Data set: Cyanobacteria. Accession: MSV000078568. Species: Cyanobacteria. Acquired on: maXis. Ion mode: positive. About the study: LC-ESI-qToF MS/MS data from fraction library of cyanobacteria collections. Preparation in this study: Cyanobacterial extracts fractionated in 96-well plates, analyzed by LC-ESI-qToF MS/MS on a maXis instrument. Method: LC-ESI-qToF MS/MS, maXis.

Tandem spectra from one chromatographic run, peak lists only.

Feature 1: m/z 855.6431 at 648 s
<masses>129.052 129.990 150.122 174.937 226.951 243.941 289.211 292.959 321.909 362.925 385.394 434.284 435.351 438.499 439.509 441.296 442.301 443.338 447.892 452.296 454.177 456.846 459.303 469.292 494.559 495.566 515.891 519.865 533.387 545.171 549.473 583.875 692.884 745.627 853.592 853.765</masses>
<heights>4 4 4 4 17 9 5 6 4 5 4 7 5 26 7 100 25 4 4 4 5 4 4 4 5 5 4 4 4 4 4 7 5 4 7 5</heights>

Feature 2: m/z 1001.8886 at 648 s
<masses>158.164 158.964 220.101 226.955 243.936 257.104 265.954 294.931 301.170 301.201 306.885 320.863 337.134 362.921 371.164 378.893 378.936 388.853 430.916 489.060 494.564 495.568 496.565 551.500 566.916 585.493 587.478 638.290 647.552 719.841 870.883 932.732 937.802 970.862 982.829 999.722</masses>
<heights>6 9 5 5 6 5 11 6 5 5 5 5 5 8 4 4 5 5 8 4 100 24 7 5 5 5 5 6 5 5 5 8 6 5 6 5</heights>

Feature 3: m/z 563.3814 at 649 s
<masses>107.966 108.076 130.155 145.101 158.962 197.085 202.992 217.102 224.972 226.951 230.102 252.878 264.936 275.865 282.322 294.939 333.294 359.867 362.926 363.944 391.351 407.196 430.913 435.097 462.223 470.202 493.426 495.360 513.956 517.427 541.849 561.248 561.319 561.393</masses>
<heights>12 9 11 12 44 11 13 10 12 100 11 10 11 11 11 50 12 10 99 10 13 12 65 11 10 10 11 10 10 11 11 13 24 61</heights>

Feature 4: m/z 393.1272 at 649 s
<masses>107.966 116.052 173.120 184.886 185.133 193.096 222.056 226.952 255.935 257.068 329.114 354.983 363.902 375.415 378.200 390.259 390.721 391.185 391.246 391.351</masses>
<heights>62 82 66 63 80 63 71 65 78 66 58 58 66 54 55 100 89 75 63 55</heights>

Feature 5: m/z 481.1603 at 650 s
<masses>127.147 128.955 129.054 137.114 150.130 167.044 203.023 205.005 226.952 232.985 257.073 270.311 279.187 315.160 316.161 337.108 356.087 361.185 379.153 393.223 429.454 441.297 442.300 442.939 443.303 463.263 478.398 478.559 479.244</masses>
<heights>7 6 7 9 6 6 6 6 6 9 6 5 5 5 6 6 9 7 6 6 6 100 22 5 6 7 9 8 9</heights>

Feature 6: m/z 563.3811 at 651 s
<masses>129.098 130.163 158.963 173.081 219.909 226.951 254.286 282.279 282.306 284.299 294.942 362.929 401.220 415.353 423.390 430.914 447.434 456.314 460.011 493.149 495.862 531.300 533.370 547.333 549.349 553.859 559.362 560.308 560.374 560.440 560.534 561.279 561.323 561.396 563.383</masses>
<heights>15 18 78 18 13 49 13 15 12 16 23 100 12 12 15 72 14 14 12 20 13 21 15 16 16 13 14 12 15 13 21 23 47 43 19</heights>

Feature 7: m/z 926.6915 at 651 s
<masses>156.064 158.964 226.953 243.943 320.871 362.303 362.921 379.945 420.353 441.293 492.381 493.268 494.566 495.569 495.686 496.570 508.579 540.250 551.250 555.245 598.248 613.362 628.261 647.247 651.864 657.555 666.824 867.723 878.481 908.555 910.498 911.527 912.506 914.473 922.006 922.588</masses>
<heights>4 3 11 3 3 4 5 3 3 5 6 4 100 51 3 12 8 3 4 5 4 3 4 4 5 4 3 3 3 4 6 5 5 4 4 4</heights>

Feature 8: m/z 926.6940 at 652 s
<masses>127.033 175.013 226.953 242.926 270.993 300.968 352.899 362.928 401.926 430.915 441.307 442.310 456.832 494.566 495.570 496.574 510.400 530.360 547.387 555.230 605.276 615.256 627.264 628.326 647.253 719.851 788.840 794.888 842.509 880.492 907.521 910.512 911.507 912.513 923.018 923.604</masses>
<heights>3 3 7 3 3 3 2 3 3 3 4 3 3 100 38 14 3 3 3 3 2 3 3 3 3 3 3 3 4 3 3 3 5 5 3 4</heights>

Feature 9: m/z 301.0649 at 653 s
<masses>184.892 185.889 206.965 217.085 229.038 232.979 254.873 260.287 264.885 283.185 298.343 299.143 299.216</masses>
<heights>54 74 85 89 78 96 76 85 100 52 89 87 78</heights>

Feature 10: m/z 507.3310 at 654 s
<masses>98.984 132.074 166.084 172.121 175.058 200.105 218.057 226.951 238.110 256.265 256.291 257.268 268.284 282.315 284.290 300.905 300.971 306.952 309.989 323.081 331.346 371.157 373.125 382.404 383.798 427.280 430.903 441.297 441.358 442.300 452.224 504.518 505.224 505.337 505.417 507.328</masses>
<heights>18 25 18 20 21 21 23 19 21 48 22 40 24 18 35 27 18 17 18 19 17 32 18 17 23 18 19 97 19 18 17 25 19 35 26 100</heights>

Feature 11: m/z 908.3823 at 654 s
<masses>226.950 350.301 460.225 461.231 492.253 493.255 494.261 494.566 495.571 519.237 520.244 521.250 522.255 534.258 548.275 549.272 575.263 593.279 594.278 606.281 607.285 608.290 635.282 636.287 702.879 887.573 888.594 890.564 891.563 892.562 894.559 895.570 903.561 904.564 905.567 906.573</masses>
<heights>13 12 7 6 7 4 4 100 25 8 16 23 4 4 3 5 4 4 5 8 14 9 5 4 3 4 3 6 5 4 9 7 5 44 22 6</heights>

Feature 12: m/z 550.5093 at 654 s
<masses>122.102 129.954 130.040 130.158 171.063 173.081 181.048 199.090 201.880 226.949 249.036 254.282 282.309 298.346 379.262 400.817 403.439 417.233 419.296 421.058 441.318 465.391 479.309 481.262 493.555 503.264 508.546 508.796 509.556 519.336 547.384 547.561 547.594 548.332 548.516 548.591</masses>
<heights>26 19 18 23 20 27 25 21 24 17 16 33 18 18 21 20 24 22 18 19 20 18 17 77 22 18 100 25 23 24 25 18 28 17 25 29</heights>
